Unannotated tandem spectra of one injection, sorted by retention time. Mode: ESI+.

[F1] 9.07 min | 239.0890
222.0270 : 999
73.0270 : 253
98.9790 : 221
90.9511 : 183
169.0040 : 179
95.9661 : 137
117.0040 : 133
88.9930 : 126
100.0660 : 120
102.9141 : 119

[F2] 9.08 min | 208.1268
148.0291 : 999
166.0190 : 452
67.0270 : 272
166.9110 : 122
146.0691 : 57
162.0431 : 42
69.9900 : 38
150.0351 : 37
58.9730 : 31

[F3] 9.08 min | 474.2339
216.1030 : 999
260.1610 : 590
123.1240 : 322
159.1000 : 106
176.1730 : 98
102.0800 : 75
242.0980 : 48
81.0250 : 42
203.0520 : 41
286.1080 : 36

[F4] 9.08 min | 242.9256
102.0581 : 999
143.0040 : 585
123.1090 : 524
202.0820 : 361
81.0400 : 265
145.0260 : 209
103.0000 : 202
56.9981 : 189
85.0441 : 168
84.0370 : 146

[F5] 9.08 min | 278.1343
221.9700 : 999
204.0441 : 762
206.1800 : 265
58.0010 : 216
236.2360 : 170
123.1080 : 156
81.0410 : 126
202.0440 : 117
161.9861 : 111
142.0531 : 93

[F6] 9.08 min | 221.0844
149.0350 : 999
73.0691 : 406
91.1080 : 391
205.0430 : 319
93.0260 : 186
208.9990 : 179
75.1020 : 155
177.1140 : 99
100.0580 : 90
95.0760 : 71

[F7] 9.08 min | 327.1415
98.9800 : 999
80.9530 : 326
191.0621 : 263
233.0201 : 247
163.9950 : 195
174.9531 : 171
153.0010 : 169
188.9120 : 169
268.9020 : 148
123.1330 : 146

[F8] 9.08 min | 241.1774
104.9871 : 999
57.0080 : 665
223.1290 : 646
100.0660 : 433
81.0021 : 398
82.9911 : 397
91.0700 : 363
54.9411 : 314
185.0330 : 306
69.0380 : 275

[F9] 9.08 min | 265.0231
80.9481 : 999
145.0270 : 507
223.0661 : 506
102.0660 : 325
99.0240 : 319
205.0060 : 315
158.9651 : 269
202.1500 : 249
123.1350 : 246
83.0041 : 210

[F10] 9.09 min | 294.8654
224.9931 : 999
90.9430 : 584
73.0210 : 204
226.9760 : 163
158.9731 : 104
123.1630 : 74
202.0520 : 60
80.9810 : 58
102.0981 : 56
216.1230 : 37

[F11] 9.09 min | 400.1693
400.1681 : 999
221.1820 : 498
352.2190 : 416
123.1510 : 356
202.0771 : 282
102.0620 : 260
269.0900 : 230
81.0380 : 199
142.9751 : 154
215.0990 : 141

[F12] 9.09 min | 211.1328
80.9260 : 999
70.0150 : 654
90.9820 : 446
98.9991 : 439
109.1080 : 436
95.0220 : 391
83.0090 : 380
105.0480 : 338
56.9631 : 330
150.9710 : 296

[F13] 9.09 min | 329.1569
98.9770 : 999
202.9951 : 407
135.0490 : 379
270.9180 : 353
80.9461 : 315
123.1040 : 274
240.0350 : 233
222.0220 : 201
255.0160 : 196
197.0980 : 155

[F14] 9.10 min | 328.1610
123.0400 : 999
202.0710 : 998
239.0661 : 879
221.0680 : 822
143.0820 : 639
80.9390 : 496
102.1310 : 480
228.1210 : 421
145.0161 : 380
84.0830 : 349

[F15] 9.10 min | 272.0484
57.9891 : 999
123.1190 : 593
164.0790 : 319
81.0171 : 209
140.1160 : 174
83.9810 : 136
254.1800 : 111
102.0670 : 98
115.0310 : 97
57.0021 : 94

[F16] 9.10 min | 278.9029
148.9680 : 999
80.9000 : 273
56.9121 : 158
220.9340 : 139
90.9441 : 65
142.9870 : 59
82.9760 : 53
87.0350 : 37

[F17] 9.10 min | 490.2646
246.1560 : 999
102.0690 : 589
123.0520 : 578
99.0360 : 311
390.0600 : 295
202.0010 : 291
81.0701 : 198
284.9991 : 190
216.1650 : 173
346.1680 : 163

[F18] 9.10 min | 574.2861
216.1391 : 999
574.2811 : 712
360.2891 : 633
123.1570 : 230
159.0380 : 209
433.3780 : 120
80.9500 : 109
386.0900 : 62
242.0330 : 60
84.0750 : 49

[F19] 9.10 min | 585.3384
284.1740 : 999
216.0930 : 755
371.3000 : 619
123.1281 : 476
184.1991 : 469
385.3240 : 462
202.0871 : 454
485.2510 : 231
402.1680 : 183
302.0901 : 169

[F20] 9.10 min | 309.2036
58.9281 : 999
123.0530 : 365
105.0330 : 292
248.9651 : 247
56.9330 : 237
134.9581 : 230
173.0300 : 179
90.8930 : 161
80.9631 : 158
190.9640 : 128

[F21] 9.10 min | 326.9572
98.9751 : 999
80.9190 : 488
191.0051 : 308
153.1071 : 191
174.9411 : 172
250.9090 : 161
233.0130 : 158
123.1400 : 154
208.9820 : 138
82.9190 : 138

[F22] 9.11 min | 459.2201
225.0710 : 999
299.0760 : 876
239.0540 : 790
149.0150 : 669
221.0830 : 598
167.0060 : 483
295.1450 : 254
91.0880 : 220
73.0530 : 197
281.0270 : 188

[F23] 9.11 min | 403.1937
226.0660 : 999
296.1201 : 819
225.0421 : 775
240.0030 : 710
99.0641 : 613
403.1960 : 598
222.0410 : 554
239.0760 : 409
221.0031 : 381
300.0230 : 345

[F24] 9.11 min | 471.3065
216.0730 : 999
258.0710 : 813
123.1660 : 705
102.0450 : 533
158.9440 : 192
334.8221 : 172
242.0881 : 151
345.3960 : 141
372.2820 : 139
184.0430 : 138

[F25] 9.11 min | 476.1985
216.9420 : 999
80.9850 : 864
334.7220 : 813
343.0381 : 670
298.0431 : 664
300.9930 : 649
411.6731 : 649
227.0470 : 617
201.9951 : 601
383.8570 : 575

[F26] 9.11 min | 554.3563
384.7381 : 999
202.0461 : 576
354.1931 : 561
184.0831 : 467
297.0780 : 431
454.0081 : 356
241.1361 : 344
123.0260 : 339
283.9660 : 279
413.2500 : 277

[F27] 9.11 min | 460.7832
80.8791 : 999
344.8640 : 579
342.9510 : 473
287.1660 : 350
82.9881 : 337
301.0240 : 335
206.9290 : 306
403.2331 : 304
400.8880 : 300
90.9670 : 289

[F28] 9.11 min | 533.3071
239.0130 : 999
225.0311 : 901
221.0081 : 868
102.0541 : 712
299.0520 : 548
202.0310 : 399
148.9590 : 396
166.9420 : 330
122.9841 : 305
285.1250 : 300

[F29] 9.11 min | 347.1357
224.0090 : 999
80.9350 : 486
102.1251 : 407
247.1260 : 288
143.0121 : 186
103.0700 : 184
91.0250 : 176
289.0690 : 172
291.0980 : 160
246.1300 : 150

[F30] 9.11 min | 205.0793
164.9400 : 999
164.0040 : 365
99.9960 : 266
54.9971 : 161
168.0231 : 94
147.9921 : 67
85.9420 : 60
150.0230 : 48
165.9371 : 46
173.9980 : 40

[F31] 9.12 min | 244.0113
83.0670 : 999
84.9771 : 838
164.0560 : 788
54.9631 : 749
144.0880 : 537
102.0450 : 397
73.0181 : 267
225.9630 : 254
159.8770 : 247
87.0200 : 244

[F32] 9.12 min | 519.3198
102.1310 : 999
123.1380 : 331
483.3540 : 269
334.7361 : 217
299.0960 : 215
148.9420 : 175
184.1500 : 157
136.0450 : 154
345.0120 : 110
375.6530 : 110

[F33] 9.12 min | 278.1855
222.1301 : 999
204.0220 : 929
205.9570 : 432
57.9641 : 150
171.0981 : 123
202.0511 : 114
236.0320 : 111
159.0260 : 81
56.9980 : 55
161.9260 : 53

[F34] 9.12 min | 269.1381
99.1301 : 999
100.0710 : 557
138.0560 : 483
54.9200 : 328
134.0250 : 252
56.8961 : 184
158.1490 : 167
121.1261 : 155
163.8450 : 147
80.9491 : 123

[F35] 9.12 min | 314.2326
91.0340 : 999
225.1120 : 982
54.9320 : 788
92.1271 : 599
81.0141 : 506
148.9740 : 424
149.9890 : 342
85.0451 : 186
216.1761 : 185
226.0250 : 127

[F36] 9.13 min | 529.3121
102.0981 : 999
429.2400 : 639
123.0480 : 537
184.1581 : 488
469.1801 : 427
511.1590 : 260
246.0930 : 233
228.1740 : 226
389.2061 : 202
449.1900 : 191

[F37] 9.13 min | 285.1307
285.1320 : 999
90.9381 : 639
84.0731 : 630
268.9410 : 342
99.0830 : 341
149.0230 : 256
217.0840 : 239
123.0070 : 231
144.0480 : 218
142.1080 : 209

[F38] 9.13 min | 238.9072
221.0240 : 999
90.9810 : 514
72.9871 : 408
88.9890 : 204
104.9270 : 155
179.0930 : 98
123.0280 : 95
56.9260 : 88
98.9290 : 83
165.0660 : 83

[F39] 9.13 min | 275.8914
222.0580 : 999
99.0560 : 588
80.9660 : 445
203.8531 : 428
91.0240 : 393
201.9310 : 377
219.9830 : 352
160.0431 : 230
196.0791 : 207
234.0260 : 174

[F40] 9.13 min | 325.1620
80.9530 : 999
123.0900 : 901
266.9210 : 828
202.1480 : 774
307.1320 : 676
145.0331 : 626
82.9810 : 549
143.0490 : 467
164.9491 : 465
85.0701 : 396

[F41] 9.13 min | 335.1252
335.1260 : 999
80.9301 : 229
121.1011 : 135
202.1620 : 84
102.0370 : 75
82.9140 : 69
240.8810 : 68
123.1321 : 58
91.0200 : 57
148.9491 : 55

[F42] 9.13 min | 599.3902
184.1911 : 999
298.1860 : 906
216.1480 : 836
385.2631 : 502
102.0760 : 396
499.3151 : 325
123.1600 : 232
302.1190 : 157
84.0310 : 134
202.1470 : 123

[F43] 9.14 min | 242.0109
157.9220 : 999
216.0720 : 873
86.0370 : 731
126.0960 : 550
175.9510 : 496
159.9840 : 429
214.0070 : 276
167.9840 : 268
98.9100 : 250
113.9731 : 233

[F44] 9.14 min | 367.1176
243.9460 : 999
225.9920 : 492
249.0330 : 288
202.9731 : 286
270.8230 : 281
80.9820 : 244
306.9750 : 209
105.0390 : 196
191.0461 : 180
58.9650 : 153

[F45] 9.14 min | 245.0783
84.0711 : 999
144.9581 : 927
203.9770 : 557
98.9720 : 445
227.0320 : 430
222.0410 : 411
102.1240 : 399
143.9550 : 380
125.9620 : 368
80.9960 : 325

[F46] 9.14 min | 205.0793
166.0661 : 999
81.0191 : 719
163.9850 : 339
165.0700 : 286
147.0900 : 124
163.0110 : 121
189.0540 : 108
123.0700 : 100
149.0280 : 99
133.1080 : 75

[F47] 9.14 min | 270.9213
134.9711 : 999
104.9751 : 800
229.0330 : 355
80.9741 : 282
145.0000 : 238
243.0120 : 226
83.0270 : 215
220.8780 : 182
213.0750 : 168
117.0500 : 141

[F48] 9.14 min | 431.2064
216.0930 : 999
217.0970 : 870
119.0390 : 562
158.9590 : 413
98.9990 : 336
90.9550 : 299
226.9460 : 292
135.0721 : 288
123.1650 : 275
124.1020 : 148

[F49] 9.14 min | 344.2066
203.0920 : 999
123.1190 : 308
164.0291 : 150
86.0710 : 126
202.1340 : 96
89.0491 : 77
143.0011 : 72
221.0140 : 67
326.1740 : 64
133.1530 : 60

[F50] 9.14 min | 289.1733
73.9391 : 999
85.0120 : 504
146.9231 : 259
123.0970 : 239
156.0511 : 224
222.0970 : 211
162.0100 : 202
57.9240 : 190
99.9470 : 154
165.0700 : 133

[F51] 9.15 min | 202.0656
102.1171 : 999
62.0111 : 387
145.0690 : 156
85.0800 : 95
84.0301 : 94
99.0570 : 91
123.1190 : 69
56.9810 : 44
101.0640 : 43
146.0170 : 32

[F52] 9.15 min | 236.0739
218.9050 : 999
57.0580 : 966
180.0000 : 650
140.9660 : 391
57.9550 : 340
95.0420 : 299
179.1891 : 254
203.9790 : 156
104.0520 : 142
44.9430 : 129

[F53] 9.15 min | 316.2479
216.0840 : 999
176.0311 : 272
159.0630 : 151
85.0561 : 67
184.1420 : 44
115.1150 : 42
84.0940 : 32

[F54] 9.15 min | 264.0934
222.0311 : 999
204.0520 : 487
102.0770 : 71
202.0980 : 66
205.9880 : 54
123.1670 : 53
81.0030 : 50
220.1391 : 48
221.0231 : 40
247.1650 : 35

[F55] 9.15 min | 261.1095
80.8951 : 999
134.9471 : 414
177.0000 : 101
82.9130 : 98
202.8900 : 79
144.9920 : 69
243.1190 : 66
120.1620 : 47
143.0130 : 47
218.8661 : 46

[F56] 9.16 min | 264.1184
222.0480 : 999
204.0531 : 495
206.0470 : 64
202.1350 : 60
80.9970 : 50
221.0290 : 47
102.0680 : 46
123.0971 : 37
58.0671 : 36
220.0740 : 34

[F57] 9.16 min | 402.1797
226.0081 : 999
296.1380 : 939
225.0500 : 785
99.0280 : 663
240.1100 : 655
239.0670 : 561
222.0511 : 515
221.0661 : 420
300.0150 : 405
197.1050 : 315

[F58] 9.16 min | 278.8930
148.9660 : 999
80.9110 : 301
220.9870 : 135
57.0061 : 123
82.9210 : 63
143.0000 : 54
91.0210 : 53
87.0471 : 40
261.0940 : 34

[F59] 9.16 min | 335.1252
80.9991 : 999
123.0881 : 855
163.9930 : 788
202.0810 : 633
99.0950 : 624
145.0110 : 498
102.1350 : 483
200.0140 : 405
182.0901 : 393
142.9701 : 332

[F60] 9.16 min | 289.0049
148.0750 : 999
90.8680 : 761
166.1030 : 609
81.0350 : 137
220.8920 : 125
169.0070 : 120
123.0950 : 97
99.0530 : 93
201.9170 : 77
230.9660 : 72

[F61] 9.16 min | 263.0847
221.0200 : 999
80.9220 : 738
82.9051 : 613
203.0110 : 302
134.9720 : 244
162.9470 : 179
164.0170 : 158
245.0160 : 149
165.1200 : 138
123.1661 : 135

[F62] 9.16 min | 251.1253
58.9800 : 999
149.0291 : 274
98.9660 : 201
233.1241 : 175
56.9170 : 154
134.9630 : 144
95.0830 : 126
80.9550 : 113
191.0440 : 112
153.0960 : 73

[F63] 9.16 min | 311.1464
239.0000 : 999
221.0930 : 711
225.0491 : 395
73.0021 : 197
91.0991 : 167
242.8840 : 97
134.9671 : 88
174.9930 : 88
230.9370 : 86
227.0031 : 57

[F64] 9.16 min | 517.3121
102.0040 : 999
302.1390 : 500
200.1611 : 423
238.9850 : 379
123.0530 : 303
224.9390 : 297
449.3611 : 296
221.0871 : 273
257.3110 : 268
470.2260 : 191

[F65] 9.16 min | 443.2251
239.0000 : 999
443.2270 : 904
221.1140 : 612
133.0260 : 246
298.9940 : 237
149.0571 : 195
167.0830 : 181
123.1150 : 151
285.0901 : 150
91.0400 : 138

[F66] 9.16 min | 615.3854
615.3930 : 999
216.0970 : 310
371.2470 : 199
401.2350 : 195
123.0950 : 153
102.0150 : 114
515.2470 : 77
200.1460 : 63
246.0150 : 60
298.9850 : 48

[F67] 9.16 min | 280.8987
82.9680 : 999
222.8590 : 718
80.9361 : 549
91.0770 : 527
73.0270 : 502
144.9210 : 492
165.0310 : 439
220.9310 : 432
267.1421 : 423
117.1250 : 358

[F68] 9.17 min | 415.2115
119.0721 : 999
143.0240 : 500
344.9301 : 421
91.0050 : 314
123.1000 : 161
81.0130 : 123
208.9520 : 119
220.9060 : 105
73.0300 : 95
289.0561 : 93

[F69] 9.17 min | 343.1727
80.9530 : 999
220.0860 : 933
202.0520 : 820
123.1070 : 660
143.0720 : 528
90.9970 : 483
145.0320 : 279
162.9440 : 255
102.0760 : 200
274.9120 : 190

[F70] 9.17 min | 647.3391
216.1131 : 999
433.2040 : 588
123.0520 : 261
202.1840 : 176
447.2010 : 73
393.2860 : 73
101.9210 : 73
629.3840 : 70
168.1770 : 64
529.1550 : 63

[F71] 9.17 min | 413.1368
142.9100 : 999
80.8870 : 660
82.9590 : 370
202.0281 : 333
123.1310 : 332
216.9200 : 331
90.9910 : 316
233.0520 : 285
312.9580 : 280
102.0390 : 272

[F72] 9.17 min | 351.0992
202.1350 : 999
102.0711 : 922
123.1301 : 798
284.7000 : 576
80.9901 : 564
184.1320 : 520
193.1660 : 384
143.1411 : 315
84.0340 : 272
334.6850 : 235

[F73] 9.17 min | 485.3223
184.1680 : 999
102.0920 : 668
385.2010 : 252
202.1280 : 243
302.1501 : 228
123.0900 : 119
284.3290 : 118
128.0910 : 56
285.2631 : 50
345.3340 : 47

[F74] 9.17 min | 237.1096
237.1111 : 999
90.8950 : 273
219.0990 : 249
121.1291 : 219
179.0220 : 164
107.1160 : 146
161.1270 : 138
57.0171 : 137
177.1030 : 130
158.9731 : 123

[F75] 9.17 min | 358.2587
99.1050 : 999
100.0281 : 380
270.0420 : 235
123.0950 : 166
259.1910 : 151
102.0900 : 118
81.0391 : 114
341.2500 : 104
137.0940 : 92
90.9330 : 87

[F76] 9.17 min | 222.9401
149.0520 : 999
72.9840 : 298
205.0430 : 236
93.1010 : 132
74.9820 : 131
208.9930 : 100
100.0201 : 71
176.9460 : 68
181.0860 : 51
107.0630 : 46

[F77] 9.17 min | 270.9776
134.9540 : 999
104.9960 : 622
80.9140 : 307
144.9871 : 212
83.0540 : 163
253.1060 : 152
123.1020 : 147
242.8870 : 133
197.1690 : 132
213.0640 : 119

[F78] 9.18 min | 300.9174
86.0881 : 999
216.1230 : 855
123.1281 : 790
241.9710 : 687
102.1210 : 621
242.9131 : 522
202.1350 : 500
124.1320 : 441
283.0561 : 423
143.0940 : 416

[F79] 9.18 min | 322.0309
123.1090 : 999
202.0710 : 737
164.0141 : 715
102.0380 : 667
193.1380 : 530
143.1040 : 403
260.0331 : 393
80.9640 : 387
159.0870 : 286
84.0490 : 244

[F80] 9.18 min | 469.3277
102.0151 : 999
452.2630 : 690
451.2190 : 318
123.0220 : 285
168.0190 : 283
184.0680 : 203
423.1720 : 173
369.3600 : 147
286.1860 : 114
202.0230 : 113

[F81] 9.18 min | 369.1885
298.9880 : 999
148.9601 : 911
166.9861 : 791
327.0540 : 263
281.0811 : 187
90.9721 : 67
73.0551 : 63
225.0710 : 53
300.7830 : 45
123.1200 : 32

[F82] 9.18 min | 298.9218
281.0911 : 999
164.9960 : 170
80.9540 : 101
162.9200 : 91
117.0980 : 74
82.9910 : 73
104.9191 : 66
135.0430 : 62
283.0090 : 61
230.9500 : 56

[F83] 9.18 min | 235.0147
56.9670 : 999
179.0500 : 966
123.0900 : 113
102.0540 : 92
217.1691 : 80
175.0331 : 66
86.0400 : 62
101.0311 : 57
95.0181 : 51
164.9171 : 50

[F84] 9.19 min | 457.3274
101.9890 : 999
123.0830 : 531
335.1711 : 403
202.1240 : 374
246.1200 : 266
200.2100 : 246
357.2231 : 246
81.0741 : 245
285.1500 : 238
184.1320 : 231

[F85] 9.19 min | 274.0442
163.9720 : 999
74.0550 : 727
256.0910 : 572
174.1100 : 477
113.0360 : 338
101.0510 : 332
102.0160 : 310
123.0690 : 306
115.0850 : 298
80.9250 : 291

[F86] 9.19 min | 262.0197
202.1321 : 999
220.0940 : 636
203.9780 : 522
99.0031 : 391
80.9910 : 374
244.1410 : 289
164.0060 : 224
123.0981 : 197
145.0260 : 156
175.9631 : 136

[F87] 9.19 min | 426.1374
202.0820 : 999
123.0280 : 914
284.8260 : 739
228.9621 : 732
285.1900 : 648
102.0820 : 463
80.9980 : 405
184.0790 : 399
84.0770 : 371
101.0920 : 317

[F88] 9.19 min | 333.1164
80.8781 : 999
135.0240 : 275
123.0841 : 274
202.0130 : 261
216.1270 : 220
158.9450 : 203
196.9760 : 200
143.0350 : 191
189.0060 : 186
166.9980 : 175

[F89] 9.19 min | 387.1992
226.9171 : 999
225.0771 : 769
241.0280 : 434
223.1350 : 411
301.0480 : 360
255.0730 : 322
123.0971 : 311
226.0331 : 310
221.0370 : 295
143.0960 : 288

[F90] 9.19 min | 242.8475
102.1131 : 999
143.0720 : 521
123.1590 : 385
202.0250 : 314
56.9910 : 215
81.1030 : 213
184.8710 : 183
144.9830 : 176
103.0980 : 168
85.0240 : 165

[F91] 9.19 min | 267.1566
81.0051 : 999
82.9210 : 628
225.0750 : 602
57.0140 : 370
123.1450 : 318
98.9830 : 300
249.1591 : 300
109.0180 : 287
133.0211 : 276
189.0990 : 261

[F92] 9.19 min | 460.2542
246.1481 : 999
216.1591 : 970
123.1220 : 364
360.1541 : 344
159.0720 : 198
102.1220 : 187
320.2120 : 98
300.0960 : 81
148.9450 : 69
166.9690 : 67

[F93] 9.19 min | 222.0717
203.9601 : 999
73.0441 : 131
91.0161 : 126
92.0480 : 66
74.0070 : 61
166.0390 : 49
100.0970 : 34
202.0970 : 31

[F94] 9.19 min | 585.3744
585.3740 : 999
216.0771 : 289
284.2010 : 288
202.0650 : 212
102.1001 : 210
371.2071 : 172
385.2830 : 156
184.1680 : 146
123.1570 : 121
485.3130 : 96

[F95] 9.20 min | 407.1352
134.9420 : 999
271.0060 : 897
80.9770 : 616
289.0230 : 512
338.9790 : 436
202.8520 : 348
82.9791 : 346
192.8271 : 293
290.9930 : 285
227.0280 : 281

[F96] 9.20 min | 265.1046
80.9760 : 999
223.1100 : 373
145.0461 : 298
102.0690 : 258
205.0750 : 213
202.1160 : 192
98.9850 : 188
159.0100 : 170
134.9880 : 155
149.0370 : 146

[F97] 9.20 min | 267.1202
80.9700 : 999
82.9771 : 761
225.0851 : 528
249.0680 : 365
56.9911 : 330
188.9580 : 306
206.9310 : 272
123.1050 : 258
109.0190 : 230
99.0360 : 212

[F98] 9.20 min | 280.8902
82.8830 : 999
222.9610 : 968
266.9610 : 881
80.9280 : 732
90.9970 : 702
116.9901 : 684
144.9790 : 647
162.8481 : 583
72.9690 : 520
264.9940 : 462

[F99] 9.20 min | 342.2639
86.0800 : 999
300.0840 : 877
123.0720 : 523
99.0701 : 513
72.9481 : 494
91.0950 : 430
202.1281 : 402
282.0340 : 328
164.0030 : 269
80.9750 : 230

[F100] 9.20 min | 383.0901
203.0641 : 999
242.0401 : 969
216.1570 : 436
125.9850 : 330
80.9190 : 298
260.0920 : 255
123.1130 : 162
246.8420 : 140
134.9420 : 131
188.9380 : 99

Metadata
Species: Homo sapiens
Mass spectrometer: Orbitrap Eclipse
Method: MS/MS in quadrupole linear ion trap
Material: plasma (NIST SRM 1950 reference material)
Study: Maximizing MS/MS Acquisition for Lipidomics Using Capillary Separation and Orbitrap Tribrid Mass Spectrometer
